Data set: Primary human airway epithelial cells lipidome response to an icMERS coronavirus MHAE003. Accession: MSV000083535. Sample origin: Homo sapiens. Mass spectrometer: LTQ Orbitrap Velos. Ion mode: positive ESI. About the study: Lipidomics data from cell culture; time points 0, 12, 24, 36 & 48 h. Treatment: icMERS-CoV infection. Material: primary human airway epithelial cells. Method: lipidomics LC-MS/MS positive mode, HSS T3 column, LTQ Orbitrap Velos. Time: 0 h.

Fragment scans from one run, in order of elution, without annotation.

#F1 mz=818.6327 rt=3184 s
strong (>30%): 633.819 733.817
medium (5-30%): 184.198 577.791 631.858 732.901 747.903 759.814 800.900 801.939

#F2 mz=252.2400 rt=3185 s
strong (>30%): 140.153 180.902
medium (5-30%): 166.215 210.256

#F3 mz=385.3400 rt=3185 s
strong (>30%): 367.448
medium (5-30%): 97.094 109.136 241.282 255.291 259.310 368.388
weak (<5%): 273.163

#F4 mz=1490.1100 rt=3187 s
strong (>30%): 732.802 758.796
medium (5-30%): 746.889 772.834 941.911 1431.400
weak (<5%): 915.923

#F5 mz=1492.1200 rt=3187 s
strong (>30%): 732.803 733.777 758.805 759.789
medium (5-30%): 734.839 746.796 747.785 760.770 772.827 773.793

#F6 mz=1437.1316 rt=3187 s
strong (>30%): 705.768 732.737 915.841
medium (5-30%): 719.904 746.834

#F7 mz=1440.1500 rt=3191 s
strong (>30%): 705.802 706.809 707.787 732.763 733.776 734.759 916.857 917.871
medium (5-30%): 915.850 918.897

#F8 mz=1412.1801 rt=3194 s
strong (>30%): 705.810 706.826 888.945 889.919
medium (5-30%): 707.794 890.903
weak (<5%): 720.835

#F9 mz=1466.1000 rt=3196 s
strong (>30%): 732.777 733.762
medium (5-30%): 734.752 746.769 747.779 758.765 759.790 760.782 942.874 943.888

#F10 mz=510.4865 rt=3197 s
strong (>30%): 184.073 264.268
medium (5-30%): 104.107 106.901 202.879 220.230 226.084 282.275 404.101 413.187

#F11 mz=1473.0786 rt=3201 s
strong (>30%): 716.782 742.838 758.846
medium (5-30%): 714.839 715.802 730.938 732.900 759.885 772.925 942.008

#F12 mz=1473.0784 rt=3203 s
strong (>30%): 714.923 732.804 740.845 758.831 759.896
medium (5-30%): 715.852 728.876 733.881 741.919 1289.188

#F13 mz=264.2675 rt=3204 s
strong (>30%): 72.971 135.111 184.177
medium (5-30%): 106.034 111.881 123.134 133.972 195.100

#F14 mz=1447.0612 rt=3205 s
strong (>30%): 690.853 716.794 732.821 758.912
medium (5-30%): 715.870 730.970 733.861 746.907 772.872 1389.467

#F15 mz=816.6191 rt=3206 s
strong (>30%): 631.808 758.869
medium (5-30%): 629.879 631.064 632.646 633.913
weak (<5%): 718.883 758.019 798.810

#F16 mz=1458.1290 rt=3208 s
strong (>30%): 882.865 883.903
medium (5-30%): 308.328 1370.993
weak (<5%): 1328.928

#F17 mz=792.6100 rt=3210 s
strong (>30%): 184.117
medium (5-30%): 607.891 774.870

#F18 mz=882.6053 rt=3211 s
strong (>30%): 308.125
medium (5-30%): 476.410 600.391 627.821 697.780 822.735 847.560 850.919 864.074 864.972

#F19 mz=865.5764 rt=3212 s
strong (>30%): 733.818 734.814
medium (5-30%): 605.975 680.846 732.786 735.807 847.979
weak (<5%): 743.990 833.792 859.951

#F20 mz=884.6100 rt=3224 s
strong (>30%): 308.304 549.778 629.885 690.804 824.944 826.833 852.929 867.063
medium (5-30%): 699.909 758.830

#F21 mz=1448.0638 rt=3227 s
strong (>30%): 716.785 717.905 718.803 732.830 733.875 758.795 760.009 915.964 917.000
medium (5-30%): 760.914

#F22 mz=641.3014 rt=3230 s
strong (>30%): 624.365
medium (5-30%): 340.187 622.990
weak (<5%): 625.072

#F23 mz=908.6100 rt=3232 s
strong (>30%): 584.816
medium (5-30%): 585.709 603.973 605.879 642.878 714.941 747.022 850.960 873.524 891.193

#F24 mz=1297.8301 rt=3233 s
strong (>30%): 758.826 1206.809
medium (5-30%): 635.488 683.194 690.860 759.780 863.744 1007.059 1209.273 1248.468

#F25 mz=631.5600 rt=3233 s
strong (>30%): 346.431 349.415 557.691 575.662 613.667 614.760
medium (5-30%): 135.095 149.166 344.089 573.941

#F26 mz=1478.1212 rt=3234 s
strong (>30%): 720.786 758.781
medium (5-30%): 734.795 759.616 772.870 903.880 941.950 1419.490
weak (<5%): 746.800

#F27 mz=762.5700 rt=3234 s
strong (>30%): 184.073
medium (5-30%): 185.077 186.078
weak (<5%): 187.081

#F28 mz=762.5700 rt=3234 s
strong (>30%): 184.183 577.727
medium (5-30%): 185.162 186.160 187.216
weak (<5%): 621.805

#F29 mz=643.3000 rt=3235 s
strong (>30%): 626.258
medium (5-30%): 269.325 342.168
weak (<5%): 341.201

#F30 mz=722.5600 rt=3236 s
strong (>30%): 184.124
medium (5-30%): 185.097 597.676 598.657
